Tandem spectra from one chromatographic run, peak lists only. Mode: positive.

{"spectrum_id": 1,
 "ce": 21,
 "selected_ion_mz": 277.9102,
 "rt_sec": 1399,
 "productMz": [90.977, 126.974, 131.851, 142.107, 178.105, 179.100, 210.118, 221.117],
 "int": [100, 36, 38, 45, 36, 33, 39, 37]}

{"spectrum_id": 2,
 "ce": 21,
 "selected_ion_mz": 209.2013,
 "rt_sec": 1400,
 "productMz": [91.086, 145.037, 146.901, 148.927, 149.024, 203.086, 209.201],
 "int": [2, 2, 2, 2, 3, 9, 100]}

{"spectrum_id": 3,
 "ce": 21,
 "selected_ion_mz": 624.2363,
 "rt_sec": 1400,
 "productMz": [74.033, 87.885, 133.974, 185.985, 221.085, 295.102, 299.061, 369.124, 384.087, 488.820, 624.237],
 "int": [35, 33, 32, 36, 62, 46, 41, 47, 43, 48, 100]}

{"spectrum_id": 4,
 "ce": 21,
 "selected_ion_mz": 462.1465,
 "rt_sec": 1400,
 "productMz": [99.941, 106.086, 112.116, 140.108, 207.854, 215.237, 395.431],
 "int": [81, 83, 85, 96, 100, 92, 82]}

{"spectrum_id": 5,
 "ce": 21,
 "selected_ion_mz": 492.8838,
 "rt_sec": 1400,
 "productMz": [69.042, 76.002, 102.128, 140.976, 158.964, 235.062, 243.873, 247.131, 309.060],
 "int": [9, 9, 100, 10, 12, 9, 9, 10, 10]}

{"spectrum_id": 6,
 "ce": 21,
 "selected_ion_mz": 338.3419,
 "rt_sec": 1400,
 "productMz": [108.059, 114.121, 186.080, 188.828, 203.085, 238.227, 249.205, 317.167, 338.342],
 "int": [9, 9, 11, 10, 50, 10, 9, 11, 100]}

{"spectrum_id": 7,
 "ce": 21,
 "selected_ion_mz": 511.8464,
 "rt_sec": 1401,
 "productMz": [55.486, 57.079, 61.547, 89.829, 139.019, 168.407, 203.086, 399.600],
 "int": [15, 16, 16, 14, 15, 16, 100, 17]}

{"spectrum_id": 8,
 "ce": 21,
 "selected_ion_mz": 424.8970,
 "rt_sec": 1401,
 "productMz": [62.894, 65.046, 124.854, 127.826, 158.964, 188.786, 338.324, 338.348, 386.370, 424.898],
 "int": [41, 50, 51, 49, 100, 46, 53, 54, 49, 99]}

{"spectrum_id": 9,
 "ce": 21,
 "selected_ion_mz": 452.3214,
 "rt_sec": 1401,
 "productMz": [51.926, 60.997, 68.979, 135.099, 145.048, 185.839, 203.085, 228.273, 261.080, 286.301, 335.849],
 "int": [17, 16, 16, 16, 17, 17, 100, 17, 17, 19, 17]}

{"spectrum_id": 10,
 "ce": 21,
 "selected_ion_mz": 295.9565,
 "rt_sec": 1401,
 "productMz": [90.977, 109.847, 125.107, 207.186, 216.029, 245.862],
 "int": [43, 14, 65, 100, 13, 16]}

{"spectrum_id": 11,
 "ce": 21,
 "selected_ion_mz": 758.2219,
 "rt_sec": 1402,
 "productMz": [149.045, 167.055, 203.086, 221.084, 239.095, 281.051, 299.061, 341.020, 355.070, 359.028, 415.037, 429.088, 503.108, 758.222],
 "int": [6, 6, 16, 10, 8, 14, 35, 6, 16, 16, 12, 17, 8, 100]}

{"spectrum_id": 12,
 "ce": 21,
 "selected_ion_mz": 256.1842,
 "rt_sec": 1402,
 "productMz": [54.021, 95.012, 155.186, 176.833, 194.009, 203.086, 232.128, 256.184],
 "int": [1, 1, 1, 1, 10, 8, 1, 100]}

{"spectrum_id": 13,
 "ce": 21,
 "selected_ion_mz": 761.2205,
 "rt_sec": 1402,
 "productMz": [180.096, 184.073, 203.086, 206.096, 301.059, 361.027, 374.076, 381.879, 442.688, 490.010, 506.104, 761.219],
 "int": [8, 100, 37, 7, 11, 7, 7, 8, 7, 8, 9, 75]}

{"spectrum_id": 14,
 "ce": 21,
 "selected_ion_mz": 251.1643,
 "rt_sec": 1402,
 "productMz": [62.053, 91.941, 98.984, 232.749, 251.164],
 "int": [18, 15, 20, 13, 100]}

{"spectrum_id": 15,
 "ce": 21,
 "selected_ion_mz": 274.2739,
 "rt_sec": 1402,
 "productMz": [51.356, 85.836, 203.085, 274.274],
 "int": [14, 14, 74, 100]}

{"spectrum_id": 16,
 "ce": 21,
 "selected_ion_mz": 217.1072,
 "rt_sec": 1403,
 "productMz": [155.070, 173.081, 217.106],
 "int": [25, 20, 100]}

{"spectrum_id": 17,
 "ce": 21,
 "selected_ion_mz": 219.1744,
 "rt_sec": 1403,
 "productMz": [49.967, 51.061, 100.066, 141.101, 147.963, 203.761, 214.149, 219.174],
 "int": [7, 7, 7, 7, 8, 7, 7, 100]}

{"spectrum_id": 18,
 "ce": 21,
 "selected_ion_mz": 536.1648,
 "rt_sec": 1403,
 "productMz": [102.961, 117.091, 180.094, 270.843, 281.051, 299.062, 303.699, 399.825, 536.166],
 "int": [27, 28, 30, 25, 42, 55, 24, 28, 100]}

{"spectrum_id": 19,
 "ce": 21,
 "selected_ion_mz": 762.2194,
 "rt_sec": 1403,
 "productMz": [135.008, 184.074, 203.085, 577.520, 762.218],
 "int": [17, 61, 100, 18, 66]}

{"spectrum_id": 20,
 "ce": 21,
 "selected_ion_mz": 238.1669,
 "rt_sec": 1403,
 "productMz": [131.085, 132.089, 182.887, 223.201, 238.167],
 "int": [21, 25, 7, 8, 100]}

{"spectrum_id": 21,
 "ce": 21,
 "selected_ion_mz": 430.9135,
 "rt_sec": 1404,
 "productMz": [61.889, 66.921, 79.024, 98.984, 103.031, 115.956, 141.930, 145.119, 158.964, 203.085, 378.289, 379.371, 392.708],
 "int": [15, 17, 15, 25, 16, 15, 18, 20, 52, 100, 16, 25, 16]}

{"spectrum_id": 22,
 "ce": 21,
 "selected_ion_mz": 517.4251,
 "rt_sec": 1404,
 "productMz": [80.071, 82.903, 135.075, 177.040, 179.807, 201.070, 330.847],
 "int": [90, 88, 77, 81, 80, 82, 100]}

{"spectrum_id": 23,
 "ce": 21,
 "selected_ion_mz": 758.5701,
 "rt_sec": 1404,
 "productMz": [149.045, 184.074, 221.085, 225.043, 239.095, 281.051, 299.062, 341.018, 355.070, 359.029, 415.037, 429.088, 503.107, 758.569],
 "int": [28, 21, 25, 22, 22, 52, 100, 21, 33, 43, 45, 31, 24, 22]}

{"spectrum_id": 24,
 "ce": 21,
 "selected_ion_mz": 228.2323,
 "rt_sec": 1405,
 "productMz": [96.004, 201.772, 203.085, 228.232],
 "int": [6, 7, 54, 100]}

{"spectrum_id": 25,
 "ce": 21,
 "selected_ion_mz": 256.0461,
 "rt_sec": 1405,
 "productMz": [72.918, 194.009, 202.090, 256.046],
 "int": [7, 71, 12, 100]}

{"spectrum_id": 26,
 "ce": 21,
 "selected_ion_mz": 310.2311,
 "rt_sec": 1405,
 "productMz": [117.081, 125.107, 207.185, 217.765, 217.920, 230.190, 255.033, 277.812, 310.230],
 "int": [14, 21, 31, 16, 12, 14, 14, 12, 100]}

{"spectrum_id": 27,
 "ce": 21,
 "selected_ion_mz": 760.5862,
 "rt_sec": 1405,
 "productMz": [149.045, 184.073, 281.052, 299.062, 300.061, 301.059, 356.072, 359.029, 361.027, 416.038, 417.036, 431.086, 505.107, 760.586],
 "int": [15, 100, 17, 37, 20, 27, 14, 19, 19, 16, 17, 17, 17, 54]}

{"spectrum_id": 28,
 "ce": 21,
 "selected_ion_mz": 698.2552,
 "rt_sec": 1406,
 "productMz": [75.086, 188.865, 221.085, 225.043, 239.095, 295.103, 369.120, 642.979, 698.252],
 "int": [16, 15, 36, 30, 29, 44, 21, 16, 100]}

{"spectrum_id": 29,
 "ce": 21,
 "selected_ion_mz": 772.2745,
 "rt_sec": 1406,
 "productMz": [118.957, 154.996, 203.085, 423.785, 772.273],
 "int": [22, 25, 100, 28, 58]}

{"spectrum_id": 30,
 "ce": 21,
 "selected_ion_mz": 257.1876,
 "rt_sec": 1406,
 "productMz": [96.132, 192.248, 195.013, 203.085, 207.162, 257.188],
 "int": [9, 10, 11, 60, 10, 100]}

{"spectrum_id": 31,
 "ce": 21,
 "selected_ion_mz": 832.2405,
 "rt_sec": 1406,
 "productMz": [121.131, 189.086, 221.085, 225.043, 238.039, 239.095, 260.016, 260.847, 281.052, 299.062, 355.070, 359.029, 761.663, 832.240],
 "int": [5, 5, 15, 8, 5, 12, 6, 5, 7, 16, 59, 6, 6, 100]}

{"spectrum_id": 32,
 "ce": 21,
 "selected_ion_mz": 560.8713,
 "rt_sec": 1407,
 "productMz": [226.111, 241.789, 283.133, 341.345, 342.250, 541.242],
 "int": [89, 75, 82, 72, 78, 100]}

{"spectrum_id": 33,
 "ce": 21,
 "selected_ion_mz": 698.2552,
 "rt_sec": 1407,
 "productMz": [109.067, 116.051, 203.085, 235.078, 246.821],
 "int": [19, 21, 100, 22, 22]}

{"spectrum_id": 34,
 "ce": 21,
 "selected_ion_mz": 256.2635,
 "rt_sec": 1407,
 "productMz": [85.101, 88.108, 174.137, 194.009, 202.069, 256.263],
 "int": [1, 1, 1, 11, 1, 100]}

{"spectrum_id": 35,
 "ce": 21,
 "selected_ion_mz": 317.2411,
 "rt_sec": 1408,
 "productMz": [57.402, 61.555, 64.805, 78.412, 86.183, 87.340, 88.476, 102.128, 115.651, 256.773],
 "int": [25, 27, 29, 31, 26, 26, 26, 100, 27, 26]}

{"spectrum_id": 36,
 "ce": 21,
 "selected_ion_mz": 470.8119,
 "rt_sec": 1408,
 "productMz": [99.951, 189.816, 203.086, 388.339],
 "int": [20, 17, 100, 17]}

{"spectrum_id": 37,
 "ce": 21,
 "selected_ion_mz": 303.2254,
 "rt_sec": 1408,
 "productMz": [85.922, 91.081, 102.128, 165.898, 171.787, 243.915],
 "int": [32, 36, 100, 36, 33, 43]}

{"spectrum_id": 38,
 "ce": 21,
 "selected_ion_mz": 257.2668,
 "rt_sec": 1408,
 "productMz": [67.904, 96.125, 111.928, 113.001, 132.905, 195.012, 257.267],
 "int": [6, 7, 7, 6, 6, 10, 100]}

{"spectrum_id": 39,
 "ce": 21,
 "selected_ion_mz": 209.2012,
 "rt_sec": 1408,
 "productMz": [52.988, 70.948, 181.809, 203.085, 209.201],
 "int": [2, 2, 2, 8, 100]}

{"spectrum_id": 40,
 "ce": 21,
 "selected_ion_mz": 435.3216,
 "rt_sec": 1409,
 "productMz": [53.674, 54.350, 65.364, 72.479, 78.371, 117.939, 200.618, 218.754],
 "int": [100, 80, 78, 77, 71, 96, 86, 73]}

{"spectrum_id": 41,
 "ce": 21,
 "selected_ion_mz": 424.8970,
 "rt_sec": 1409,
 "productMz": [60.904, 158.964, 203.086, 424.898],
 "int": [18, 34, 100, 19]}

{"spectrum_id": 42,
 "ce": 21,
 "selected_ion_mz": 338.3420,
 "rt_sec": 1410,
 "productMz": [215.268, 293.793, 313.374, 338.342],
 "int": [8, 7, 7, 100]}

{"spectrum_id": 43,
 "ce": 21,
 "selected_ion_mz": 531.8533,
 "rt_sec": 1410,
 "productMz": [59.007, 60.983, 62.908, 103.871, 104.074, 128.864, 134.137, 203.086, 269.094, 435.121],
 "int": [15, 18, 17, 18, 14, 16, 16, 100, 18, 15]}

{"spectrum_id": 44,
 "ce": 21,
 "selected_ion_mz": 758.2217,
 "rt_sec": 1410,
 "productMz": [149.045, 184.073, 221.084, 225.043, 239.095, 281.051, 299.062, 341.017, 355.070, 359.027, 415.037, 429.089, 503.106, 758.221],
 "int": [7, 9, 7, 4, 7, 15, 29, 5, 11, 15, 9, 13, 11, 100]}

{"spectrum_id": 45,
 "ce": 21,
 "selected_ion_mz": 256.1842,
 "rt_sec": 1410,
 "productMz": [86.976, 99.901, 125.107, 194.009, 256.184],
 "int": [1, 1, 2, 16, 100]}

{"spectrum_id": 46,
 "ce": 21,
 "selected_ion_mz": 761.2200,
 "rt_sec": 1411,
 "productMz": [147.102, 184.073, 203.085, 219.939, 299.061, 300.064, 322.917, 360.030, 761.220],
 "int": [7, 100, 38, 9, 12, 9, 8, 9, 78]}

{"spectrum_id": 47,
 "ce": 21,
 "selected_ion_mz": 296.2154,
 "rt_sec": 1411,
 "productMz": [90.977, 97.866, 125.107, 203.085, 206.094, 207.185, 219.211, 226.768, 290.272, 296.216],
 "int": [12, 4, 17, 21, 4, 37, 4, 4, 4, 100]}

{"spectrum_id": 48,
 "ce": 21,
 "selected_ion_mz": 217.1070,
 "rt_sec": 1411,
 "productMz": [103.932, 107.072, 125.987, 155.070, 170.091, 173.081, 217.106],
 "int": [8, 8, 8, 22, 8, 26, 100]}

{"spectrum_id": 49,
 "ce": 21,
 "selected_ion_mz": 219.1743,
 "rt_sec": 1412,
 "productMz": [52.946, 53.006, 67.019, 203.086, 219.174],
 "int": [7, 7, 7, 41, 100]}

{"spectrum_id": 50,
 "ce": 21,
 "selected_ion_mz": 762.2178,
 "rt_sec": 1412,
 "productMz": [92.107, 184.073, 213.964, 286.177, 762.218],
 "int": [19, 89, 20, 18, 100]}

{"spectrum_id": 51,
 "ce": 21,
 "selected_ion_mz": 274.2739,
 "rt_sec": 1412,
 "productMz": [79.410, 110.325, 168.152, 198.259, 221.455, 245.335, 274.274],
 "int": [15, 13, 14, 14, 13, 14, 100]}

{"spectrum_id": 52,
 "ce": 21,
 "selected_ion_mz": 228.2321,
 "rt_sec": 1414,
 "productMz": [67.065, 70.988, 100.121, 109.147, 117.912, 168.175, 228.232],
 "int": [6, 6, 5, 6, 7, 7, 100]}

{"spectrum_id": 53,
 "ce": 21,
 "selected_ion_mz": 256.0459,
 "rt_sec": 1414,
 "productMz": [194.009, 256.046],
 "int": [57, 100]}

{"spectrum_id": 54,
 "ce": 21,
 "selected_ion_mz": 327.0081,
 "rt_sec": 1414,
 "productMz": [55.932, 133.913, 140.927, 164.028, 168.085],
 "int": [87, 84, 90, 97, 100]}

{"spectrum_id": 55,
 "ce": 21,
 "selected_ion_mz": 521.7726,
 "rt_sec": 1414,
 "productMz": [200.063, 203.085, 244.168, 277.023, 288.153],
 "int": [23, 100, 19, 23, 24]}

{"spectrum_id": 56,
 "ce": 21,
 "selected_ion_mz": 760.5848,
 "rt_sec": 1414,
 "productMz": [149.045, 184.074, 203.086, 221.085, 281.051, 299.062, 301.060, 355.072, 357.066, 359.028, 388.147, 505.105, 740.823, 760.582],
 "int": [28, 69, 57, 19, 23, 38, 20, 14, 16, 16, 12, 20, 12, 100]}

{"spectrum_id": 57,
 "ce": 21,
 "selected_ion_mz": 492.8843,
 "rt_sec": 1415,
 "productMz": [94.930, 102.128, 106.053, 121.870, 158.964, 311.283, 404.472, 492.884],
 "int": [12, 100, 12, 11, 16, 11, 13, 14]}

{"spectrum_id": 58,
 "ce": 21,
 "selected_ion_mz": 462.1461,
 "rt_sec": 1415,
 "productMz": [62.209, 64.635, 66.228, 68.748, 85.408, 91.840, 128.811, 239.433, 292.447, 311.302, 315.446, 337.274],
 "int": [88, 73, 80, 75, 100, 77, 85, 79, 89, 87, 74, 90]}

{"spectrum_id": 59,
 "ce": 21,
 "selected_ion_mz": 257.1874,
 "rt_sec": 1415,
 "productMz": [69.983, 85.015, 202.078, 203.082, 257.188],
 "int": [9, 9, 43, 10, 100]}

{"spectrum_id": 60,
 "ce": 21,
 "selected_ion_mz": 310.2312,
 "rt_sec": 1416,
 "productMz": [125.108, 132.946, 202.078, 203.084, 207.186, 310.231],
 "int": [27, 15, 100, 16, 65, 95]}

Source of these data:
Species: Homo sapiens; human cytomegalovirus
Instrument: Thermo Orbitrap Exploris 240
Preparation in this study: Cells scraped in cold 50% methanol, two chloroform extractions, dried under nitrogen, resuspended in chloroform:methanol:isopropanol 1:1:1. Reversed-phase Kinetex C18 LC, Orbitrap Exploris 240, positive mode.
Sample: material: cultured primary fibroblast cells; dose: 100 ug/mL; treatment: HCMV infection with phosphonoacetic acid; strain: primary human foreskin fibroblasts (HFF); method: positive mode, reversed phase C18; time: 72 hours post infection
Title: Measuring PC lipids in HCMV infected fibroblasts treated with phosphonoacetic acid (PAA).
